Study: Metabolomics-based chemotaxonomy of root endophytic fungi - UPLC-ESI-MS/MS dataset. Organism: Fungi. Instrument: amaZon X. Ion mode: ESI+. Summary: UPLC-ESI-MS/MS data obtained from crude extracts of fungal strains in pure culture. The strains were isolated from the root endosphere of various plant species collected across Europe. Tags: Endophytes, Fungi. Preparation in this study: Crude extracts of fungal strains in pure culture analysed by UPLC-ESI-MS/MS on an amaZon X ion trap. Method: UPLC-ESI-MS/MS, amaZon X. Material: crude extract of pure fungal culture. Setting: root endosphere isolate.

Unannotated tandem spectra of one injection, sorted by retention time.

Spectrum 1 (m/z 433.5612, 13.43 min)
Peak m/z             RelativeIntensity
144.991              14
165.960              12
194.928              20
208.146              8
213.147              10
236.020              5
274.301              4
287.053              28
288.240              4
302.222              39
303.116              16
303.338              21
308.085              11
310.303              7
311.282              45
344.200              18
361.177              10
369.365              10
377.209              8
385.084              9
389.335              8
404.366              13
410.271              4
413.213              100
415.300              24
428.303              18
429.414              11
430.114              4

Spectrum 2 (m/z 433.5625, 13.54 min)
Peak m/z             RelativeIntensity
147.026              11
177.021              3
211.991              11
264.959              10
279.240              9
288.210              4
302.299              13
321.115              9
322.208              5
340.145              6
365.241              24
388.059              20
391.039              100
396.365              18
397.117              6
397.307              9
402.142              4
403.052              18
407.302              4
411.866              12
414.337              27
415.152              12
415.303              5
416.297              12
416.742              19
417.096              6
419.033              6
426.241              15

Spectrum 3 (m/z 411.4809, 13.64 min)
Peak m/z             RelativeIntensity
135.109              9
161.148              8
173.190              7
191.072              12
199.077              9
213.103              9
227.086              7
229.183              10
251.215              7
253.189              7
267.127              12
269.170              52
270.167              10
283.155              10
284.172              11
285.170              33
286.156              11
287.186              22
288.201              8
323.170              7
341.239              21
350.281              7
353.227              100
354.268              28
375.294              7
392.372              22
393.277              42
394.286              12

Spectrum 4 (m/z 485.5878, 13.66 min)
Peak m/z             RelativeIntensity
205.022              28
227.209              18
228.221              19
252.977              21
255.079              81
256.114              35
319.241              17
339.116              14
361.147              19
372.209              27
389.204              15
406.115              15
418.116              18
421.651              17
427.324              16
439.157              16
440.331              19
440.747              19
440.978              32
441.248              100
442.068              44
449.147              18
457.241              19
464.209              35
464.803              15
466.215              22
467.352              58
469.279              25

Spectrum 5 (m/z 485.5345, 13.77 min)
Peak m/z             RelativeIntensity
155.024              16
203.043              23
205.063              25
255.189              19
256.102              26
283.277              40
305.069              39
306.216              18
311.223              19
315.192              35
340.164              16
341.329              23
345.214              16
388.195              16
404.294              17
407.445              20
425.398              16
427.146              21
439.335              20
440.258              20
441.271              69
442.276              17
443.288              38
457.300              28
466.319              100
467.209              63
468.289              52
469.303              43

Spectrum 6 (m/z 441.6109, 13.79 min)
Peak m/z             RelativeIntensity
162.169              18
170.147              18
185.072              27
187.119              19
218.036              22
233.218              21
251.110              18
261.147              59
265.991              18
271.124              33
287.169              18
315.067              24
317.236              17
357.310              17
362.938              22
381.249              25
385.862              18
395.282              29
396.418              22
397.335              21
405.293              24
409.295              29
411.349              30
422.229              36
422.478              24
423.356              100
424.287              53
425.148              19

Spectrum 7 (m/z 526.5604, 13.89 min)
Peak m/z             RelativeIntensity
264.199              4
270.277              100
271.298              17
282.299              9
283.205              12
300.233              19
301.295              3
313.295              3
327.164              32
328.157              5
393.226              3
397.305              6
399.232              4
463.377              7
467.242              3
480.248              5
481.331              5
483.309              4
484.314              6
507.254              4
508.375              11
508.657              5
509.312              13
509.670              3
510.251              7
511.163              4
524.539              5

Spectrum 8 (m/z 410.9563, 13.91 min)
Peak m/z             RelativeIntensity
133.100              7
147.143              7
189.065              14
190.033              7
229.084              8
251.149              11
257.108              7
268.150              7
269.047              8
279.131              7
283.167              17
284.168              11
285.130              100
286.127              22
287.230              7
311.155              9
321.177              10
322.131              7
325.143              7
339.151              32
340.183              6
341.184              7
353.234              33
354.246              14
391.284              24
392.267              14
393.307              23
394.251              8

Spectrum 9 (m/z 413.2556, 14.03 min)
Peak m/z             RelativeIntensity
171.005              13
175.149              3
188.980              19
241.058              3
245.022              3
269.139              4
287.213              6
301.095              100
302.169              20
353.231              11
375.193              4
393.298              4
394.250              3
411.329              23

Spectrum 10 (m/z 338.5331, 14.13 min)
Peak m/z             RelativeIntensity
125.160              4
128.146              4
135.145              12
142.154              3
149.165              11
151.164              4
163.151              11
177.198              8
184.159              3
191.186              8
205.260              5
207.233              3
212.217              4
219.272              5
226.245              5
233.267              3
240.201              4
247.224              5
254.227              7
268.239              4
282.288              6
303.292              93
304.297              23
321.313              100
322.322              21

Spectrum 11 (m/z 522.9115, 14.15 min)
Peak m/z             RelativeIntensity
268.273              6
270.272              73
271.270              13
296.337              4
298.322              100
299.361              21
326.303              5
463.332              3
463.764              4
477.365              4

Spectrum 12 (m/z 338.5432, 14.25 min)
Peak m/z             RelativeIntensity
109.133              6
111.097              6
121.162              5
123.151              6
125.104              5
135.168              8
137.148              5
139.125              6
149.152              9
156.134              4
163.144              11
177.147              11
191.169              8
205.224              8
212.189              5
219.176              6
226.196              4
233.189              7
237.266              6
240.240              4
251.228              5
254.287              11
282.211              8
303.305              92
304.320              21
320.382              3
321.332              100
322.297              18

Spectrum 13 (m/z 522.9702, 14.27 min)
Peak m/z             RelativeIntensity
220.991              8
233.053              4
237.071              10
244.178              5
251.018              5
255.058              9
256.095              6
270.329              80
271.338              20
273.095              5
283.093              7
295.312              4
298.309              100
351.214              4
367.150              7
418.400              4
422.370              5
461.281              8
465.316              7
475.367              4
476.242              5
477.340              7
478.435              5
479.239              8
482.234              6
503.184              8
505.376              11
514.804              4

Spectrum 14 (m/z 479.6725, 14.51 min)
Peak m/z             RelativeIntensity
197.111              100
198.113              5
239.120              22
276.081              5
310.178              5
311.150              7
318.140              6
353.301              10
362.303              5
379.272              5
401.272              5
405.254              12
413.387              8
420.337              6
421.311              8
433.212              9
435.376              9
436.293              5
437.297              15
443.280              7
449.241              10
457.522              5
457.966              4
458.337              6
460.343              7
461.398              16
462.280              17
463.293              21

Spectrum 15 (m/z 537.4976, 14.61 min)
Peak m/z             RelativeIntensity
197.083              12
213.107              9
255.142              100
256.150              9
490.328              5
490.963              5
491.330              33
492.278              10
493.215              3

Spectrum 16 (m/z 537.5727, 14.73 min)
Peak m/z             RelativeIntensity
197.119              11
213.047              7
255.141              100
256.153              11
491.358              7

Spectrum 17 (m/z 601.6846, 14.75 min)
Peak m/z             RelativeIntensity
221.973              26
283.248              33
301.140              19
319.226              73
320.181              24
321.103              16
343.269              17
344.188              20
355.262              18
415.171              93
416.261              19
445.320              17
459.293              17
473.303              21
475.251              19
476.118              23
511.244              17
531.380              23
540.153              31
556.167              19
557.205              16
559.246              17
570.251              27
582.482              61
583.313              100
584.296              29
585.323              27
593.831              29

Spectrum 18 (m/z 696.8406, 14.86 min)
Peak m/z             RelativeIntensity
282.326              20
283.314              6
300.236              100
301.295              26
323.130              4
324.069              4
340.242              3
359.169              4
361.206              4
381.314              4
440.398              41
441.361              13
507.417              4
508.803              4
512.321              5
526.277              4
556.084              3
577.176              4
583.616              6
621.414              7
635.555              3
638.367              4
677.275              5
677.467              7
678.519              9
679.643              3
694.497              7

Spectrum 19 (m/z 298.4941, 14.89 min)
Peak m/z             RelativeIntensity
125.115              8
145.959              8
167.022              7
179.990              39
183.022              7
233.265              11
238.211              24
239.056              13
242.116              8
245.116              7
247.772              7
253.158              9
254.272              16
261.119              14
270.116              10
275.053              12
279.204              16
280.098              100
282.834              8

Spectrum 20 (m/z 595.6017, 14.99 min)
Peak m/z             RelativeIntensity
213.076              3
255.127              35
271.144              18
313.183              100
314.166              17

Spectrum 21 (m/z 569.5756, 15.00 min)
Peak m/z             RelativeIntensity
255.135              22
271.019              5
271.214              4
312.174              8
313.169              100
314.173              13
327.106              4
371.182              18
373.147              4
471.221              4
525.374              3
550.146              4
551.338              6
552.092              3
553.325              8
554.522              4

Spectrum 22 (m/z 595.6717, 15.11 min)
Peak m/z             RelativeIntensity
213.079              4
255.131              32
271.122              15
313.189              100
314.186              16

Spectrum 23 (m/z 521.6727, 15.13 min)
Peak m/z             RelativeIntensity
179.145              3
200.116              4
237.142              4
239.106              46
240.107              8
260.967              5
269.147              4
270.266              5
295.327              4
298.302              13
377.352              5
406.316              6
417.212              4
461.367              100
462.341              33
463.197              14
474.222              4
475.322              9
477.212              6
479.243              6
481.298              9
503.060              4
503.228              7
504.484              11
505.252              13
510.305              4
512.107              5
513.662              5

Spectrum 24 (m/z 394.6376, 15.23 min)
Peak m/z             RelativeIntensity
134.121              100
135.129              9
227.127              3
251.129              4
267.148              4
268.158              11
269.178              3
282.240              5
322.250              25
323.250              51
324.215              13

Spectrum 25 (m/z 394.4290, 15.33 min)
Peak m/z             RelativeIntensity
134.122              13
187.157              3
199.097              8
211.131              12
213.068              6
227.108              5
235.135              3
249.169              3
251.187              10
253.130              6
267.153              22
268.148              100
269.157              41
270.145              8
283.204              4
291.198              5
297.208              4
309.157              5
322.205              4
323.230              9
335.251              16
336.229              7
375.319              6

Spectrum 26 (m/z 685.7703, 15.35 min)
Peak m/z             RelativeIntensity
257.209              57
281.085              17
311.929              30
355.053              44
409.396              39
421.024              26
481.178              27
511.366              19
515.293              68
523.491              100
548.794              25
557.334              22
559.740              24
560.959              37
574.271              23
599.211              25
637.962              32
640.311              17
641.491              58
647.399              60
648.522              47
650.397              19
651.366              19
665.553              28
666.359              37
668.303              37
670.147              30
683.553              58

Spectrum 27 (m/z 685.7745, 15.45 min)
Peak m/z             RelativeIntensity
358.147              21
380.272              13
414.209              9
429.145              12
430.121              16
452.491              12
482.428              12
513.272              9
527.210              13
529.253              21
568.303              11
571.397              25
575.334              19
601.490              9
613.272              11
616.116              10
625.491              9
629.022              10
629.523              20
640.273              29
641.365              24
648.398              9
649.335              7
664.710              24
667.022              12
682.287              15
682.430              12
683.382              100

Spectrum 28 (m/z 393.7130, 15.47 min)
Peak m/z             RelativeIntensity
134.148              52
151.108              3
173.106              3
185.231              3
199.079              7
211.135              5
213.087              4
251.181              8
253.161              4
265.210              4
267.170              24
268.142              100
269.155              33
270.136              5
282.231              3
283.193              5
299.258              4
307.206              4
309.193              4
310.117              3
322.213              22
323.270              22
335.227              14
336.383              5
337.256              6
375.243              5
377.287              6

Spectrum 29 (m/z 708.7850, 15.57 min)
Peak m/z             RelativeIntensity
607.343              24
608.297              13
663.397              100
664.354              50
665.295              6

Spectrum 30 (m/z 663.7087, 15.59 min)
Peak m/z             RelativeIntensity
495.214              14
496.207              6
549.211              4
551.249              55
552.254              21
607.307              100
608.294              38
609.307              5

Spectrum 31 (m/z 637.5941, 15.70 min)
Peak m/z             RelativeIntensity
295.095              3
297.144              11
313.101              4
355.150              51
356.190              7
519.350              11
520.373              6
577.383              100
578.387              33
579.343              5
620.327              4

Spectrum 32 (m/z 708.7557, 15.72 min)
Peak m/z             RelativeIntensity
323.338              5
429.299              9
607.306              24
608.294              12
663.376              100
664.303              43
665.375              3
689.017              4
689.418              5

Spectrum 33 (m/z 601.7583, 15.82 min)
Peak m/z             RelativeIntensity
319.126              4
349.170              100
350.141              24
459.329              7
532.375              5
545.456              7
546.348              7

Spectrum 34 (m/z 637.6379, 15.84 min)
Peak m/z             RelativeIntensity
295.150              12
297.152              7
313.158              6
355.160              44
356.179              7
519.316              14
520.346              6
536.299              4
553.222              7
577.413              100
578.396              36
579.433              9
591.267              4
603.411              8
618.329              3
621.245              3

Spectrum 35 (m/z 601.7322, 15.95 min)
Peak m/z             RelativeIntensity
299.116              3
317.192              3
319.118              4
321.278              4
349.161              100
350.195              20
415.148              8
416.288              3
417.273              5
458.294              4
459.332              12
475.208              3
485.396              4
515.298              5
545.271              13
556.127              5
557.389              5
579.616              3

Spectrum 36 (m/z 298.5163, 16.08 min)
Peak m/z             RelativeIntensity
114.116              33
141.928              12
144.925              29
167.146              12
176.053              18
180.114              100
186.964              13
189.021              19
190.021              14
194.147              13
199.865              11
235.116              12
240.178              18
251.935              25
253.083              51
255.089              11
256.154              23
263.275              11
268.303              26
270.248              62
279.140              42
280.139              100
280.962              34
282.022              21

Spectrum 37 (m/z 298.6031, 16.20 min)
Peak m/z             RelativeIntensity
124.921              21
126.147              12
130.957              8
132.990              31
139.897              21
157.958              7
180.025              23
187.022              17
223.116              20
230.241              13
230.928              12
238.990              8
242.303              23
246.240              13
252.113              27
252.827              11
254.240              18
257.990              11
258.223              12
258.959              15
279.254              76
279.998              100
281.116              10

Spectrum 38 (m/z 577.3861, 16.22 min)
Peak m/z             RelativeIntensity
234.147              4
237.108              10
253.090              17
295.143              67
296.204              5
299.208              3
408.835              3
515.245              3
533.370              4
535.351              99
536.405              25
545.235              3
558.205              5
559.272              11
560.168              3
560.521              4
575.344              100

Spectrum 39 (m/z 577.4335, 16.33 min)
Peak m/z             RelativeIntensity
237.149              5
253.131              8
282.176              4
295.144              35
296.195              4
325.336              4
517.331              4
531.219              5
531.354              4
533.356              5
535.370              63
536.311              11
537.258              5
558.272              3
559.028              4
559.252              13
560.200              7
575.326              100

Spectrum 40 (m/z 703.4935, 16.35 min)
Peak m/z             RelativeIntensity
257.108              5
263.163              13
285.132              6
419.178              71
420.117              18
435.220              4
569.329              100
570.310              33
571.344              4
633.326              3
654.431              3
681.422              4
682.397              22
683.272              13
683.450              6
684.306              6
685.449              8
697.504              17
698.479              19
699.479              23
700.490              13
701.479              14

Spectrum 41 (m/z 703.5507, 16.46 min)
Peak m/z             RelativeIntensity
263.124              12
350.284              11
377.038              10
419.138              100
420.281              10
459.250              9
477.240              18
503.250              24
525.386              9
538.357              10
548.394              17
559.413              11
569.305              83
570.406              44
571.288              23
577.278              37
629.210              30
630.207              11
630.854              13
635.323              10
639.447              10
659.302              15
663.561              10
683.432              20
684.283              20
685.507              19
686.288              10
701.292              70

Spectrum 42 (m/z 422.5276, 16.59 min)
Peak m/z             RelativeIntensity
134.122              16
148.130              12
195.082              9
296.214              3
321.110              3
322.270              10
336.246              100
337.249              34
338.194              4
350.297              12
351.268              6
376.724              4
377.262              9

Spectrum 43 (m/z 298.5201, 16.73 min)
Peak m/z             RelativeIntensity
153.067              10
167.032              19
180.077              9
182.022              26
205.209              9
206.084              16
215.772              14
219.178              11
235.129              38
239.178              18
251.085              14
253.031              42
279.151              40
280.136              100
281.143              17
282.146              11
289.085              24

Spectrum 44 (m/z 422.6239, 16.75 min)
Peak m/z             RelativeIntensity
134.155              7
148.135              15
162.170              3
195.090              16
296.273              3
321.108              4
322.233              12
336.243              100
337.248              24
350.198              11
351.265              8
376.854              3
377.279              14
405.321              3

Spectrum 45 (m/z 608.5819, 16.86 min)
Peak m/z             RelativeIntensity
227.180              27
269.147              26
292.178              27
343.241              31
347.212              22
354.271              31
355.036              100
367.211              26
375.209              46
379.681              32
383.084              26
400.306              59
403.272              26
425.053              22
437.338              32
447.178              26
455.178              23
458.963              27
462.116              41
463.184              58
480.365              29
547.350              24
551.321              73
555.500              26
562.399              26
563.287              31
565.278              34
571.316              22

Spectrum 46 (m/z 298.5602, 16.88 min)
Peak m/z             RelativeIntensity
126.116              52
149.116              27
150.990              18
157.116              21
183.084              60
186.185              71
198.991              78
200.866              30
237.959              31
251.959              18
252.983              62
254.843              23
256.178              36
263.272              53
269.208              15
279.813              68
280.123              100
281.121              26
285.054              26
286.084              33

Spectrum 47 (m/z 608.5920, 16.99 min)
Peak m/z             RelativeIntensity
284.892              10
327.248              11
354.387              53
354.973              100
376.225              16
385.125              10
391.211              11
403.167              13
437.129              11
462.152              19
463.211              25
465.002              14
509.273              13
545.361              10
547.473              21
551.154              16
551.377              19
552.228              10
561.348              10
562.498              32
563.147              14
567.311              12
589.438              37
590.400              16
591.416              23
591.881              15
600.027              17
606.475              69

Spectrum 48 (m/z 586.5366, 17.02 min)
Peak m/z             RelativeIntensity
371.217              9
372.170              8
373.219              6
393.213              15
416.197              7
457.148              7
473.294              15
474.285              62
475.241              27
513.344              9
523.168              7
524.307              6
526.991              6
528.363              6
529.129              7
529.497              9
530.284              100
531.248              37
531.496              6
536.480              8
539.263              19
540.173              6
541.371              12
567.258              19
568.395              24
569.273              19
570.305              21
571.297              12

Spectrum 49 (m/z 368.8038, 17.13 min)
Peak m/z             RelativeIntensity
230.210              3
239.116              4
264.241              4
281.057              5
324.302              100
325.344              18
352.207              6

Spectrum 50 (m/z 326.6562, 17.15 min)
Peak m/z             RelativeIntensity
158.949              6
184.163              5
186.222              100
187.215              19
232.991              8
281.112              4
293.022              3

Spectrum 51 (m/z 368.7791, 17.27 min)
Peak m/z             RelativeIntensity
321.129              3
324.276              100
325.256              12
349.138              5
350.207              4
352.339              6
